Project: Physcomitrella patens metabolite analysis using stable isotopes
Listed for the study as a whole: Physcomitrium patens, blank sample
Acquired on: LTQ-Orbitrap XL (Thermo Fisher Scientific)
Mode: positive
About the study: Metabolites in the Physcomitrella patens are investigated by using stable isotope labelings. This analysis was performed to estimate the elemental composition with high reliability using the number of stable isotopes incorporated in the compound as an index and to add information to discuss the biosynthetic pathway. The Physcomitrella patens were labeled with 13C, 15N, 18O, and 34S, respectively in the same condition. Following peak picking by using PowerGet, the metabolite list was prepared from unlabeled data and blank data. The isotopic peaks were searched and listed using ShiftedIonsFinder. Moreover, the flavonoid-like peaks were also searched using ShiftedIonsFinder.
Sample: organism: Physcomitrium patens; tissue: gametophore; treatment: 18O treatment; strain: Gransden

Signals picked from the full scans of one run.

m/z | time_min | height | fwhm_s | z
1001.561 | 50.77 | 3.3e4 | 43 | 1
680.525 | 50.81 | 2.2e4 | 35 | 1
754.510 | 50.85 | 1.1e5 | 12 | 1
963.605 | 50.85 | 1.0e5 | 35 | 1
432.296 | 50.85 | 7.0e4 | 20 | 1
593.158 | 50.85 | 5.6e4 | 323 | -
731.435 | 50.85 | 5.4e4 | 15 | 1
740.495 | 50.85 | 5.1e4 | 15 | 1
1008.663 | 50.85 | 4.9e4 | 45 | 1
709.453 | 50.85 | 4.0e4 | 12 | -
244.191 | 50.85 | 2.9e4 | 17 | -
477.354 | 50.85 | 2.8e4 | 17 | -
988.659 | 50.85 | 2.6e4 | 40 | 1
512.416 | 50.90 | 9.0e4 | 15 | 1
783.541 | 50.90 | 6.1e4 | 33 | 1
1033.658 | 50.90 | 5.3e4 | 38 | 1
790.589 | 50.90 | 2.9e4 | 43 | 1
1047.674 | 50.90 | 2.8e4 | 38 | 1
621.488 | 50.90 | 2.8e4 | 38 | 1
994.648 | 50.90 | 2.6e4 | 48 | -
228.196 | 50.90 | 2.2e4 | 20 | -
612.168 | 50.90 | 2.1e4 | 288 | -
644.516 | 50.94 | 4.5e4 | 56 | -
425.378 | 50.94 | 3.6e4 | 53 | 1
509.266 | 50.94 | 3.1e4 | 35 | 1
349.253 | 50.94 | 2.7e4 | 23 | -
747.505 | 50.98 | 1.4e5 | 25 | 1
817.559 | 50.98 | 5.4e4 | 22 | -
567.442 | 50.98 | 3.3e4 | 20 | 1
831.574 | 50.98 | 3.2e4 | 22 | 1
307.227 | 50.98 | 2.0e4 | 22 | -
764.510 | 50.98 | 2.0e4 | 22 | -
769.487 | 51.02 | 8.6e4 | 28 | 1
778.548 | 51.02 | 7.7e4 | 22 | 1
729.496 | 51.02 | 4.3e4 | 15 | 1
834.573 | 51.02 | 2.3e4 | 35 | 1
785.461 | 51.06 | 4.2e4 | 25 | 1
752.495 | 51.06 | 2.0e4 | 12 | -
746.563 | 51.10 | 4.3e4 | 43 | -
468.390 | 51.15 | 6.8e4 | 15 | 1
401.216 | 51.15 | 2.1e4 | 22 | -
754.511 | 51.19 | 5.6e4 | 13 | -
367.264 | 51.19 | 5.0e4 | 15 | -
614.599 | 51.19 | 3.0e4 | 85 | -
369.268 | 51.19 | 2.8e4 | 13 | -
778.230 | 51.23 | 1.7e5 | 213 | -
816.548 | 51.23 | 5.9e4 | 23 | 1
731.435 | 51.23 | 5.6e4 | 13 | -
866.549 | 51.23 | 5.5e4 | 15 | 1
600.419 | 51.23 | 4.8e4 | 28 | -
709.453 | 51.23 | 4.8e4 | 13 | 1
344.316 | 51.23 | 4.7e4 | 13 | -
860.590 | 51.23 | 4.3e4 | 20 | 1
684.258 | 51.23 | 2.1e4 | 208 | -
517.393 | 51.27 | 3.8e4 | 172 | -
688.464 | 51.32 | 6.6e4 | 28 | 1
424.364 | 51.32 | 5.1e4 | 15 | 1
820.602 | 51.32 | 3.4e4 | 28 | 1
686.557 | 51.32 | 3.4e4 | 113 | 1
668.177 | 51.32 | 2.9e4 | 118 | -
748.464 | 51.32 | 2.2e4 | 18 | -
700.464 | 51.36 | 7.0e4 | 13 | 1
638.440 | 51.36 | 4.0e4 | 25 | 1
618.423 | 51.36 | 2.1e4 | 113 | -
823.536 | 51.40 | 3.9e4 | 10 | 1
656.226 | 51.44 | 6.7e4 | 600 | 1
731.246 | 51.44 | 3.2e4 | 262 | -
815.215 | 51.44 | 2.8e4 | 151 | -
788.589 | 51.44 | 2.6e4 | 70 | 1
758.278 | 51.44 | 2.2e4 | 92 | -
775.534 | 51.44 | 2.1e4 | 15 | -
584.426 | 51.44 | 2.0e4 | 23 | -
666.605 | 51.49 | 4.9e4 | 82 | -
741.196 | 51.49 | 4.9e4 | 208 | 1
643.589 | 51.49 | 4.5e4 | 48 | 1
836.590 | 51.49 | 3.2e4 | 18 | 1
644.405 | 51.49 | 2.7e4 | 38 | -
632.188 | 51.49 | 2.3e4 | 80 | -
594.157 | 51.49 | 2.3e4 | 208 | -
380.338 | 51.53 | 3.1e4 | 15 | -
363.311 | 51.53 | 2.1e4 | 12 | -
935.572 | 51.57 | 1.7e5 | 39 | 1
958.648 | 51.57 | 1.1e5 | 34 | -
658.511 | 51.57 | 9.0e4 | 47 | 1
611.169 | 51.57 | 5.1e4 | 350 | -
461.330 | 51.57 | 2.7e4 | 211 | -
484.760 | 51.57 | 2.7e4 | 32 | -
945.636 | 51.57 | 2.6e4 | 42 | -
669.174 | 51.57 | 2.0e4 | 105 | -
983.643 | 51.61 | 1.0e5 | 37 | 1
667.177 | 51.61 | 5.0e4 | 205 | -
913.590 | 51.65 | 1.5e5 | 29 | 1
733.526 | 51.65 | 7.8e4 | 29 | 1
997.659 | 51.65 | 5.4e4 | 29 | 1
571.473 | 51.69 | 8.7e4 | 27 | 1
337.274 | 51.69 | 7.2e4 | 39 | -
959.651 | 51.69 | 6.3e4 | 34 | 1
951.546 | 51.69 | 4.7e4 | 37 | 1
309.243 | 51.69 | 4.7e4 | 32 | 1
944.632 | 51.69 | 4.6e4 | 39 | -
